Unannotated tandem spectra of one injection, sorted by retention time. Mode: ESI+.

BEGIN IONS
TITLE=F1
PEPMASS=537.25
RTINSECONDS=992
177.003 23
221.079 17
239.047 8
255.125 10
265.101 10
283.000 10
299.105 30
309.119 6
327.127 100
343.040 54
405.308 3
449.242 22
493.246 17
END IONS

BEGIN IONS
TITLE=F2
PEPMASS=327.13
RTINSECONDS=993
132.957 100
176.998 37
221.117 28
239.136 22
283.073 16
309.259 12
END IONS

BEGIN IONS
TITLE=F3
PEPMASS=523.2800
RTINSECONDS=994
176.996 25
221.070 14
239.097 7
241.102 6
265.142 9
283.219 8
285.187 26
309.144 9
327.112 100
329.134 50
391.375 4
435.313 23
479.279 14
END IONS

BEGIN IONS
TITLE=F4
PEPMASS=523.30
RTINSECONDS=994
177.098 23
221.067 15
239.121 5
241.081 5
265.120 9
283.113 5
285.121 25
309.100 9
327.205 100
329.046 56
391.314 4
435.337 20
479.319 15
END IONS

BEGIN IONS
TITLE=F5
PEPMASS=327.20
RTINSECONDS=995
133.040 100
177.070 35
221.121 25
239.148 22
265.026 7
283.243 7
309.211 13
END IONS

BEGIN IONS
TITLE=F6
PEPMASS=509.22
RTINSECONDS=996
177.080 19
221.106 16
227.042 6
239.165 7
265.133 9
271.144 24
283.055 8
309.129 8
315.028 43
327.147 100
377.167 3
421.347 23
465.212 14
END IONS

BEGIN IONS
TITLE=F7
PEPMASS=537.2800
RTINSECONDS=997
177.046 20
221.038 18
239.126 9
255.244 13
265.066 7
283.095 6
299.090 35
309.088 8
327.146 100
343.030 62
405.383 4
449.258 26
493.318 23
END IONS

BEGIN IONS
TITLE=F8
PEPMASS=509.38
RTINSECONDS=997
177.048 26
182.995 5
221.093 19
227.243 5
239.059 5
265.004 9
271.097 32
283.050 4
284.206 6
309.048 9
314.391 17
315.122 47
327.105 100
377.298 4
421.265 21
465.294 15
END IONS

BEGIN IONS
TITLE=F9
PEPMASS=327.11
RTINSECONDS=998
133.001 100
177.014 44
221.126 26
239.133 28
265.124 6
283.154 29
309.148 14
END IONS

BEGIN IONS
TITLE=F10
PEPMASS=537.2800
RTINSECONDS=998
177.083 21
221.013 15
239.181 7
255.298 12
265.067 8
281.332 5
283.200 7
299.190 29
309.236 11
327.149 100
343.044 55
405.386 4
449.257 26
493.351 18
END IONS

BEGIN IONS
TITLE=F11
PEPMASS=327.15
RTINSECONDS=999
133.071 100
177.066 57
221.161 25
239.123 22
283.046 25
309.135 7
END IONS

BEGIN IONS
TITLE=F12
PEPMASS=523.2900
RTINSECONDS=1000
177.047 21
221.088 20
239.133 5
241.164 5
264.995 9
283.174 7
285.165 25
309.193 8
327.212 100
329.146 60
435.270 22
479.296 17
END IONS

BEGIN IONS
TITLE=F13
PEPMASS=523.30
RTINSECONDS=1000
176.976 27
221.054 17
239.150 5
241.201 9
265.100 9
283.162 7
285.130 28
309.129 9
327.247 100
329.126 61
391.306 4
435.238 20
479.357 20
END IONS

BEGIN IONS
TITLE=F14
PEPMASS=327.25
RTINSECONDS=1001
132.926 100
176.994 41
221.050 21
239.140 22
265.117 6
283.202 25
309.290 6
END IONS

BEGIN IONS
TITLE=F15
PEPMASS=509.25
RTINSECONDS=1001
177.043 27
221.006 18
227.178 7
239.111 9
265.093 8
271.081 28
283.233 6
309.151 11
315.134 54
327.213 100
377.284 5
421.271 22
465.260 16
END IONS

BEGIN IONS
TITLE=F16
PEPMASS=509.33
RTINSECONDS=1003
177.069 23
221.088 17
227.072 6
239.112 6
265.059 9
271.175 27
283.117 6
284.332 4
309.090 6
315.099 42
327.161 100
421.314 21
465.231 20
END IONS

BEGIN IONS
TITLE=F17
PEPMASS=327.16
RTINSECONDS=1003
133.079 100
177.036 35
221.102 23
223.005 4
239.088 23
283.123 14
309.083 8
END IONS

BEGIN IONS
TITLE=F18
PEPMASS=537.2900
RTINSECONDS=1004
177.012 19
221.096 15
239.102 8
255.149 11
265.109 7
283.165 7
299.038 27
309.109 10
327.177 100
343.006 56
405.258 4
449.278 27
493.350 22
END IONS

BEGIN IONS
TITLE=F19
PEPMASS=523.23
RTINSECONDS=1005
177.071 27
221.078 17
239.142 8
241.077 6
265.094 7
283.061 5
285.208 26
309.153 9
327.128 100
328.992 57
435.336 21
479.286 16
END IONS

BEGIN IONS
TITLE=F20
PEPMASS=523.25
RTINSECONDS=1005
177.094 24
221.013 18
239.097 8
241.086 8
265.111 11
283.112 7
285.108 32
309.156 9
327.180 100
329.044 51
391.280 4
435.327 22
479.210 18
END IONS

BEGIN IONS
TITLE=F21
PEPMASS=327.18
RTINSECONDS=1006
132.999 100
177.065 45
220.991 18
239.132 21
265.188 7
283.117 15
309.194 11
END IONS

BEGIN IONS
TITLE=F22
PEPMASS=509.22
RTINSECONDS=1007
177.062 25
182.955 3
221.133 19
227.192 6
239.127 7
265.113 10
271.189 27
283.095 6
309.136 9
315.052 53
327.139 100
421.259 20
465.246 13
END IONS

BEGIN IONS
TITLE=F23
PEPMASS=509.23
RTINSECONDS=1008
176.949 25
221.103 21
227.047 7
239.163 8
265.212 6
271.127 34
283.054 7
309.146 9
314.352 8
315.099 48
327.148 100
377.289 3
421.208 29
465.234 20
END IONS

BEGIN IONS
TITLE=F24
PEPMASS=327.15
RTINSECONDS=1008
133.047 100
177.072 46
195.205 4
221.114 25
239.104 20
265.227 4
283.210 23
309.052 6
END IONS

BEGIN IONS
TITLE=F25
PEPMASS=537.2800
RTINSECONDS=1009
176.975 26
221.051 17
239.111 8
255.128 12
265.072 11
283.087 5
299.038 22
309.145 8
327.147 100
343.027 51
449.237 23
493.304 17
END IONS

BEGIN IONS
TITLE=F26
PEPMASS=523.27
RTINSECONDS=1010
177.080 29
221.077 20
239.079 9
241.209 9
265.118 7
283.201 5
285.056 32
309.132 9
327.145 100
329.159 59
391.312 5
435.319 22
479.270 17
END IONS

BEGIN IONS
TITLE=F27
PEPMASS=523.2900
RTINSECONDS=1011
177.058 26
221.095 21
239.092 6
241.237 9
265.141 12
283.136 6
285.069 30
309.145 8
327.147 100
329.047 61
391.313 4
435.295 21
479.349 16
END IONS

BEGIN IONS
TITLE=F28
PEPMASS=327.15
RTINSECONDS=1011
133.033 100
177.017 56
195.103 3
221.039 22
239.075 24
265.104 10
283.195 15
309.019 5
END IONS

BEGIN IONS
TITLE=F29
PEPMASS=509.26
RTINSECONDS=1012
177.004 28
221.058 20
227.111 11
239.172 5
265.119 6
271.150 29
283.092 5
309.173 9
315.068 54
327.153 100
377.370 3
421.276 20
465.250 19
END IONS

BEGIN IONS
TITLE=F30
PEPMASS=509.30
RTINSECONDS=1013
177.032 26
221.068 16
226.996 6
239.054 6
265.127 7
271.142 27
283.174 6
284.297 3
309.041 8
314.990 58
327.126 100
377.342 4
421.185 19
465.311 16
END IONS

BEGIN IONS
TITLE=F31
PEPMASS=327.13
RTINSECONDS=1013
133.004 100
177.089 53
221.126 26
239.171 24
265.104 4
283.038 26
309.123 12
END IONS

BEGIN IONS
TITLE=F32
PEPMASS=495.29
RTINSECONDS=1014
168.942 4
176.993 29
212.964 9
221.058 18
239.135 7
257.085 32
265.073 11
283.092 6
301.238 42
309.152 12
327.154 100
407.191 21
451.226 17
END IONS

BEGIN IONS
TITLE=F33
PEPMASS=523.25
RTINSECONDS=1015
177.033 23
221.065 19
239.018 6
241.239 5
265.165 9
283.196 6
285.186 27
309.168 10
327.126 100
329.105 50
391.214 4
435.307 19
479.193 16
END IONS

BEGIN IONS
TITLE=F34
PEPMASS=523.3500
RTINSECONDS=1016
176.965 25
221.070 20
239.161 8
241.269 5
264.987 9
283.112 6
285.072 26
309.095 7
327.127 100
329.086 53
435.290 24
479.220 19
END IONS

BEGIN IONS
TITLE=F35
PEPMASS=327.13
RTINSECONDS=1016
133.088 100
177.011 41
195.149 3
221.054 21
239.093 19
265.091 6
283.160 21
309.099 13
END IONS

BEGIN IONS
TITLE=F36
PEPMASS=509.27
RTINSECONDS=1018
177.062 28
221.023 16
227.049 8
239.085 7
265.034 8
271.156 31
283.187 7
309.141 6
315.051 53
327.148 100
421.320 25
465.295 20
END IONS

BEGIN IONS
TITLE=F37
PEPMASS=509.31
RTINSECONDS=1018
177.032 25
221.061 19
227.095 9
239.130 9
265.066 6
271.120 28
283.183 6
309.021 10
314.974 60
327.132 100
377.237 4
421.328 22
465.291 20
END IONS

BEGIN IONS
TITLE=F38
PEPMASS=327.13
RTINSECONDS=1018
133.038 100
177.047 47
220.963 20
239.184 26
283.196 27
309.079 10
END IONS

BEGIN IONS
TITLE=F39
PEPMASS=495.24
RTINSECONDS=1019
177.036 28
212.886 9
221.131 20
239.125 8
257.166 28
265.025 8
283.074 7
301.153 53
309.186 9
327.173 100
407.326 24
451.274 15
END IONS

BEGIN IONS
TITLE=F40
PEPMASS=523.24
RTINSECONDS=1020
177.034 20
221.126 18
239.091 7
241.140 7
265.044 8
283.157 7
285.069 25
309.098 8
327.134 100
328.977 48
391.361 3
435.369 22
479.245 17
END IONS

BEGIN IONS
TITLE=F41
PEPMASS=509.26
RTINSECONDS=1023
176.954 23
221.060 18
227.138 13
239.105 8
265.082 11
271.173 29
283.158 6
309.167 10
315.205 49
327.170 100
421.314 22
465.264 18
END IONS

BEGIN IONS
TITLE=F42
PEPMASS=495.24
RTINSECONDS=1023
168.978 3
176.984 29
213.041 9
221.073 21
239.119 7
257.174 29
265.016 10
283.165 8
301.000 55
309.064 12
327.215 100
363.336 3
407.246 27
439.121 8
451.196 16
END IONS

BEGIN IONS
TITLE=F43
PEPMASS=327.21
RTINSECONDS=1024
132.963 100
177.071 50
195.055 7
221.167 23
239.082 19
265.077 7
283.181 22
309.175 12
END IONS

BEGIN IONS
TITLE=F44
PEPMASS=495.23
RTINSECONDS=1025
177.101 29
213.060 10
221.033 19
239.115 5
257.154 31
265.087 10
283.094 6
301.070 55
309.139 14
327.143 100
407.326 24
451.220 17
END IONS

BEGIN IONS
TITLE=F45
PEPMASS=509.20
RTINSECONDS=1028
177.056 27
221.068 16
227.123 12
239.140 8
265.046 9
271.138 31
283.215 7
309.056 9
314.984 48
327.219 100
377.267 3
421.260 19
465.290 15
END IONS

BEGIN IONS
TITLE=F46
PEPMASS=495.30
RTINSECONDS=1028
177.025 25
213.001 8
221.044 20
239.180 9
257.113 26
265.123 10
283.183 8
301.023 54
309.085 11
327.122 100
407.221 20
439.216 11
451.272 18
END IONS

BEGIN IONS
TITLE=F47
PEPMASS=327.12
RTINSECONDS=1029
132.921 100
177.063 40
195.011 5
221.092 22
239.206 10
283.060 25
308.987 6
END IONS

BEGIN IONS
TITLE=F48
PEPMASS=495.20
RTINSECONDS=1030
177.027 25
213.011 8
221.116 13
239.165 6
257.154 26
265.104 8
283.246 7
301.159 44
309.188 10
327.234 100
363.286 6
388.839 3
407.339 19
451.225 18
END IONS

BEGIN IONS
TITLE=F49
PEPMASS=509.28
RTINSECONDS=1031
177.081 23
221.095 15
227.147 11
239.180 7
265.023 9
271.062 23
283.104 7
309.132 7
315.045 52
327.247 100
421.210 20
465.275 17
495.235 3
END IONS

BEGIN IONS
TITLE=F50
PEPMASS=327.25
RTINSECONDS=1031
133.067 100
176.982 56
194.906 5
220.932 24
238.994 20
265.135 6
283.184 24
309.129 9
END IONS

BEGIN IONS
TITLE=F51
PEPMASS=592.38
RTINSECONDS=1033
334.205 11
338.237 3
352.235 27
556.399 8
574.345 100
575.415 5
END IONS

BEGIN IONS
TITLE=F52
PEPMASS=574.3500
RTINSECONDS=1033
320.204 8
334.226 73
338.213 9
352.203 81
376.358 16
556.391 100
557.570 5
END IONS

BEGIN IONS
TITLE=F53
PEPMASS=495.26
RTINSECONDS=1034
177.034 25
213.130 8
221.095 16
239.198 8
257.089 27
265.076 7
283.084 7
301.072 57
309.139 9
327.159 100
363.322 4
383.227 4
407.322 24
439.170 11
440.245 4
451.252 17
END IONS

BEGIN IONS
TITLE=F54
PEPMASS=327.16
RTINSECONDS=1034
132.948 100
177.064 52
221.019 20
239.180 27
283.179 35
309.232 9
END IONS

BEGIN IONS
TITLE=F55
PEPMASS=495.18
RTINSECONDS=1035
176.993 26
212.859 8
221.028 18
239.155 5
257.142 24
265.062 9
283.117 5
301.071 54
309.175 6
327.143 100
363.291 3
407.302 20
451.276 16
END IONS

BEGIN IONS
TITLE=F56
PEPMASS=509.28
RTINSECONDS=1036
177.076 28
221.069 18
227.125 16
239.187 7
265.095 9
271.063 29
283.170 8
309.132 12
315.016 57
327.182 100
421.265 20
465.355 16
END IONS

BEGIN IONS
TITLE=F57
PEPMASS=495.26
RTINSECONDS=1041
177.057 26
213.145 6
221.037 20
239.064 4
257.122 33
265.058 9
283.296 8
301.057 45
309.115 11
327.232 100
363.266 4
407.274 25
451.337 13
END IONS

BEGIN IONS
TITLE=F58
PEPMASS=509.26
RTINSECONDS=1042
177.096 24
221.026 12
227.141 10
239.123 8
265.121 8
271.162 25
283.147 8
309.097 13
315.091 47
327.128 100
421.284 22
465.211 12
490.874 4
END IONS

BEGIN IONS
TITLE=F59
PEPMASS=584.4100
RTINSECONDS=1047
371.164 34
372.134 5
567.255 100
568.323 15
END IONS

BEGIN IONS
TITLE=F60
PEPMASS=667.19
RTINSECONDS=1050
428.192 6
591.197 10
609.307 6
617.126 6
623.218 100
624.199 36
635.165 9
636.232 4
639.055 5
649.120 13
650.149 4
END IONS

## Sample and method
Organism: Ostreococcus marinus
Mass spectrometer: LTQ XL
Preparation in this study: Total lipid extracts of phytoplankton cultures analysed by LC-MS on an LTQ XL in positive ion mode.
Study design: Total lipid extracts of five marine eukaryotic phytoplankton cultures were profiled by intact polar lipid mass spectrometry in positive mode. The design compares lipid profiles across different phytoplankton species, with one Pelagomonas culture grown without iron.
Method: LTQ XL, positive mode
Extract: total lipid extract
Title: Eukaryotic marine phytoplankton cultures total lipid extracts positive mode
Repository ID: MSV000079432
